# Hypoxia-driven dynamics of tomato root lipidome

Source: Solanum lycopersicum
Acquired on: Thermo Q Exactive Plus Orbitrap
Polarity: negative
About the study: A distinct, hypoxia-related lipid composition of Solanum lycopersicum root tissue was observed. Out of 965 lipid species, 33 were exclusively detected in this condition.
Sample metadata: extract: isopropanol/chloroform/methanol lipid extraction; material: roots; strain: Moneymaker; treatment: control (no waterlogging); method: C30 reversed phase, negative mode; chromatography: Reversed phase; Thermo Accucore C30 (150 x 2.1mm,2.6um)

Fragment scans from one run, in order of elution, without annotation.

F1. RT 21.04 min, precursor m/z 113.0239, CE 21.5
ion at 68.9943, 999

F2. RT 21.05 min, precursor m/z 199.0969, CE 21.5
ion at 79.9931, 113
ion at 96.9245, 279
ion at 99.9244, 252
ion at 110.9417, 245
ion at 137.0957, 133
ion at 140.8878, 135
ion at 142.9827, 138
ion at 152.9152, 170
ion at 155.1067, 879
ion at 155.8926, 173
ion at 156.8942, 733
ion at 166.8899, 487
ion at 182.8592, 259
ion at 199.0967, 999

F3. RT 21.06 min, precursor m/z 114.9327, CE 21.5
ion at 68.9943, 170
ion at 97.9298, 113
ion at 99.9244, 615
ion at 114.9328, 999

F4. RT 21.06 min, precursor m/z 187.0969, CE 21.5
ion at 70.0631, 186
ion at 79.0117, 19
ion at 99.9243, 24
ion at 125.0959, 471
ion at 126.0993, 33
ion at 142.8974, 145
ion at 143.1061, 23
ion at 143.8979, 134
ion at 158.8922, 203
ion at 159.8931, 187
ion at 169.0869, 27
ion at 183.8167, 20
ion at 187.0970, 999

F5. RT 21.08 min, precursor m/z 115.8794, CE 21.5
ion at 71.0533, 69
ion at 99.9244, 999

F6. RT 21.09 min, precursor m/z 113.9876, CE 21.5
ion at 68.9943, 999
ion at 69.9976, 811
ion at 97.9299, 268
ion at 113.9876, 158

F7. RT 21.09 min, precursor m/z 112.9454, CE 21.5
ion at 68.9943, 999

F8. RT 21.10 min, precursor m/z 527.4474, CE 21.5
ion at 53.0107, 11
ion at 94.0054, 10
ion at 131.0245, 9
ion at 176.7990, 8
ion at 245.1646, 9
ion at 377.3267, 10
ion at 404.4047, 10
ion at 431.2452, 10
ion at 527.4475, 999

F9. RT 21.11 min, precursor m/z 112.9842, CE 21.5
ion at 68.9942, 999
ion at 112.9842, 100

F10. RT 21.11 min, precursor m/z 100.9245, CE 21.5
ion at 99.9244, 291
ion at 100.9024, 5
ion at 100.9246, 295
ion at 100.9322, 999
ion at 100.9653, 9

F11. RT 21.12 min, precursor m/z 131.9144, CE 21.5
ion at 99.9244, 72
ion at 100.9322, 52
ion at 115.9194, 999

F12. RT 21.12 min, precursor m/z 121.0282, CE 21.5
ion at 94.0285, 43
ion at 121.0281, 999

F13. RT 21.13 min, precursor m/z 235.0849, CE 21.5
ion at 71.0268, 644
ion at 89.9244, 156
ion at 90.9321, 419
ion at 102.9321, 247
ion at 103.9187, 228
ion at 106.9270, 190
ion at 128.9845, 375
ion at 145.0157, 999
ion at 146.9587, 580
ion at 160.8910, 212
ion at 171.9466, 148
ion at 173.0113, 342
ion at 178.0397, 314
ion at 202.9397, 486
ion at 211.8261, 135

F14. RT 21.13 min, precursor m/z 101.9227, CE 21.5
ion at 71.0533, 94
ion at 71.0572, 47
ion at 99.9244, 999
ion at 101.9227, 928

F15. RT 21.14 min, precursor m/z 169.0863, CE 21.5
ion at 52.8966, 43
ion at 57.9087, 45
ion at 71.0487, 78
ion at 71.0648, 46
ion at 83.0487, 49
ion at 97.0643, 57
ion at 121.8601, 49
ion at 121.8691, 44
ion at 125.0596, 115
ion at 125.0959, 999
ion at 140.0614, 47
ion at 169.0862, 449

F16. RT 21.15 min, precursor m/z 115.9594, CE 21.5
ion at 70.4572, 103
ion at 99.9244, 999
ion at 115.9593, 61

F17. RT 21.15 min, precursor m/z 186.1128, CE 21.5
ion at 94.8921, 25
ion at 115.9187, 30
ion at 125.0958, 489
ion at 127.8879, 47
ion at 139.8884, 27
ion at 142.0950, 28
ion at 142.8969, 130
ion at 158.8922, 217
ion at 186.1126, 999

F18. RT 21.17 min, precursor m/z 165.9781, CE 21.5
ion at 61.0832, 22
ion at 165.9781, 999

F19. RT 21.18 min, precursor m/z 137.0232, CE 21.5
ion at 93.0330, 999
ion at 93.0444, 163
ion at 108.0208, 126
ion at 137.0235, 963

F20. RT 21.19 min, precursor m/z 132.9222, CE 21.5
ion at 100.9322, 99
ion at 115.9193, 999
ion at 116.9196, 40
ion at 132.9222, 185

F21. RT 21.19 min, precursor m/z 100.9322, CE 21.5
ion at 99.9244, 250
ion at 100.8952, 6
ion at 100.9022, 7
ion at 100.9246, 246
ion at 100.9321, 999
ion at 100.9657, 7

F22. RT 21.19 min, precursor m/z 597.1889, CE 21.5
ion at 100.9322, 199
ion at 112.9844, 122
ion at 115.9193, 399
ion at 158.9745, 999

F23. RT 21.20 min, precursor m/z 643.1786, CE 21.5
ion at 100.9322, 225
ion at 115.9194, 523
ion at 158.9745, 999

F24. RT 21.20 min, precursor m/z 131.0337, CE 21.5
ion at 70.0322, 285
ion at 85.0643, 105
ion at 87.0437, 240
ion at 98.9378, 67
ion at 99.9243, 311
ion at 113.9250, 999
ion at 131.0336, 139

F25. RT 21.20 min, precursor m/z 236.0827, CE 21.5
ion at 77.9422, 70
ion at 87.9237, 71
ion at 90.1181, 69
ion at 91.9299, 292
ion at 103.9188, 322
ion at 112.9842, 78
ion at 114.0674, 82
ion at 162.8915, 84
ion at 169.8211, 86
ion at 174.0089, 314
ion at 176.0244, 941
ion at 178.0402, 999
ion at 190.9267, 102
ion at 203.9410, 124
ion at 204.9400, 177
ion at 236.0822, 263

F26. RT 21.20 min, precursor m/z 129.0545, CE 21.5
ion at 84.9369, 150
ion at 85.0279, 534
ion at 99.9244, 999
ion at 101.0231, 132
ion at 129.0538, 192

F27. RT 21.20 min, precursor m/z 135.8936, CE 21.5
ion at 70.9129, 157
ion at 93.0329, 68
ion at 99.9244, 54
ion at 112.1448, 43
ion at 135.8935, 999

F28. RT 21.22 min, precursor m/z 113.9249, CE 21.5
ion at 68.9942, 414
ion at 69.9976, 384
ion at 97.9299, 136
ion at 113.9249, 999

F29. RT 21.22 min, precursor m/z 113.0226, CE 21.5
ion at 68.9942, 999

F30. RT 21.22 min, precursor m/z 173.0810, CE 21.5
ion at 59.0122, 68
ion at 68.9075, 114
ion at 68.9117, 586
ion at 99.9243, 87
ion at 111.0802, 544
ion at 115.9195, 69
ion at 116.9270, 63
ion at 127.1116, 30
ion at 129.0904, 59
ion at 129.8779, 78
ion at 154.9462, 32
ion at 173.0810, 999

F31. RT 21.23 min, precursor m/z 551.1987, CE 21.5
ion at 68.9942, 108
ion at 112.9842, 999

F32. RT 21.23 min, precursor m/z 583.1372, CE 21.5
ion at 61.0439, 66
ion at 98.9473, 122
ion at 99.0521, 77
ion at 100.9321, 285
ion at 115.9195, 818
ion at 144.9223, 999
ion at 277.0006, 88
ion at 431.8492, 74

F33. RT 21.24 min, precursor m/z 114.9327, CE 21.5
ion at 68.9942, 136
ion at 97.9299, 87
ion at 99.9243, 746
ion at 114.9327, 999

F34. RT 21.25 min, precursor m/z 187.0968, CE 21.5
ion at 115.9191, 19
ion at 116.9269, 23
ion at 125.0959, 458
ion at 126.0998, 33
ion at 142.8971, 119
ion at 143.8980, 147
ion at 158.8047, 21
ion at 158.8917, 216
ion at 159.8929, 209
ion at 169.0865, 27
ion at 187.0970, 999

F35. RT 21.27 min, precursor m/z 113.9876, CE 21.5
ion at 68.9943, 999
ion at 69.9976, 880
ion at 97.9299, 338
ion at 113.9877, 201

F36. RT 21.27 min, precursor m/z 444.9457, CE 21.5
ion at 77.9153, 679
ion at 124.0678, 717
ion at 200.9969, 719
ion at 263.0414, 844
ion at 327.0779, 999

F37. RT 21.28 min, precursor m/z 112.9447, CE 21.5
ion at 68.9942, 999

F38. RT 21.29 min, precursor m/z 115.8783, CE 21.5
ion at 71.0545, 68
ion at 71.0582, 42
ion at 99.9244, 999
ion at 115.8813, 52

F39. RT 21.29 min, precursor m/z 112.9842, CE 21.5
ion at 68.9942, 999
ion at 112.9842, 97

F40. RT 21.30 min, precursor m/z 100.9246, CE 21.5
ion at 99.9244, 266
ion at 100.9014, 6
ion at 100.9246, 252
ion at 100.9321, 999
ion at 100.9665, 7

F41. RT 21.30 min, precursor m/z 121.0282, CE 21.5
ion at 69.9117, 32
ion at 121.0283, 999

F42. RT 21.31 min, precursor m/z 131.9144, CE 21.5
ion at 99.9244, 70
ion at 100.9322, 52
ion at 115.9193, 999

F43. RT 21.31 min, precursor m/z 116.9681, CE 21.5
ion at 99.9244, 999
ion at 100.9245, 136

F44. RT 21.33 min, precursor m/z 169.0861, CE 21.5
ion at 69.8807, 483
ion at 71.0487, 57
ion at 120.8421, 47
ion at 125.0595, 93
ion at 125.0959, 999
ion at 169.0862, 486

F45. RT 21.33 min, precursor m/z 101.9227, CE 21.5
ion at 99.9244, 958
ion at 101.9227, 999

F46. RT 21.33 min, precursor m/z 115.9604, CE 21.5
ion at 70.9974, 42
ion at 99.9243, 999

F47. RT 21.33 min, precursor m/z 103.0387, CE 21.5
ion at 57.0331, 999
ion at 59.0486, 280
ion at 99.9243, 295
ion at 100.9245, 386
ion at 103.0385, 275

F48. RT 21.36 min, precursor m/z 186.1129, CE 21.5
ion at 125.0959, 561
ion at 141.9049, 34
ion at 142.0942, 35
ion at 142.8970, 219
ion at 158.8919, 248
ion at 181.0203, 28
ion at 186.1127, 999

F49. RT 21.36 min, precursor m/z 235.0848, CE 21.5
ion at 90.9320, 683
ion at 102.9321, 183
ion at 103.9192, 276
ion at 106.9276, 232
ion at 107.0257, 157
ion at 128.9844, 182
ion at 145.0159, 999
ion at 146.9586, 536
ion at 159.8839, 260
ion at 171.1227, 134
ion at 173.0114, 367
ion at 178.0403, 175
ion at 202.9390, 658
ion at 203.9400, 222

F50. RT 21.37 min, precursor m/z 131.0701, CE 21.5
ion at 85.0645, 68
ion at 87.0435, 204
ion at 98.9378, 55
ion at 99.9243, 304
ion at 113.9249, 999
ion at 131.0702, 118

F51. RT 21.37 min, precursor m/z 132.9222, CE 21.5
ion at 100.9322, 104
ion at 115.9194, 999
ion at 116.9196, 44
ion at 132.9222, 183

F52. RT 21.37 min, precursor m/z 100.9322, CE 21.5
ion at 99.9243, 246
ion at 100.9026, 6
ion at 100.9246, 251
ion at 100.9321, 999
ion at 100.9648, 8

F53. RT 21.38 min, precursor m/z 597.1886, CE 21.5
ion at 100.9322, 199
ion at 112.9841, 132
ion at 115.9194, 407
ion at 158.9745, 999

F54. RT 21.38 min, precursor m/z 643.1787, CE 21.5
ion at 100.9320, 224
ion at 115.9194, 534
ion at 158.9745, 999

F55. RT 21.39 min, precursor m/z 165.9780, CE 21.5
ion at 80.0141, 18
ion at 130.1755, 22
ion at 165.9780, 999

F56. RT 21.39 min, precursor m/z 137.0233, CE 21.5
ion at 93.0332, 999
ion at 97.9300, 85
ion at 108.0200, 135
ion at 108.8976, 81
ion at 137.0233, 777

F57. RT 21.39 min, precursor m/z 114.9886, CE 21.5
ion at 68.9942, 147
ion at 70.9483, 41
ion at 97.9299, 133
ion at 99.9244, 999

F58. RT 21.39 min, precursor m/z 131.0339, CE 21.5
ion at 70.9440, 155
ion at 85.0645, 84
ion at 87.0438, 190
ion at 98.9378, 77
ion at 99.9243, 238
ion at 113.9249, 999
ion at 131.0336, 120

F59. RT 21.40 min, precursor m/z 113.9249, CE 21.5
ion at 59.0487, 19
ion at 68.9942, 435
ion at 69.9976, 356
ion at 97.9298, 121
ion at 113.9249, 999

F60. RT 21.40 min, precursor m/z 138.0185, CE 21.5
ion at 55.9745, 17
ion at 108.0203, 66
ion at 138.0184, 999
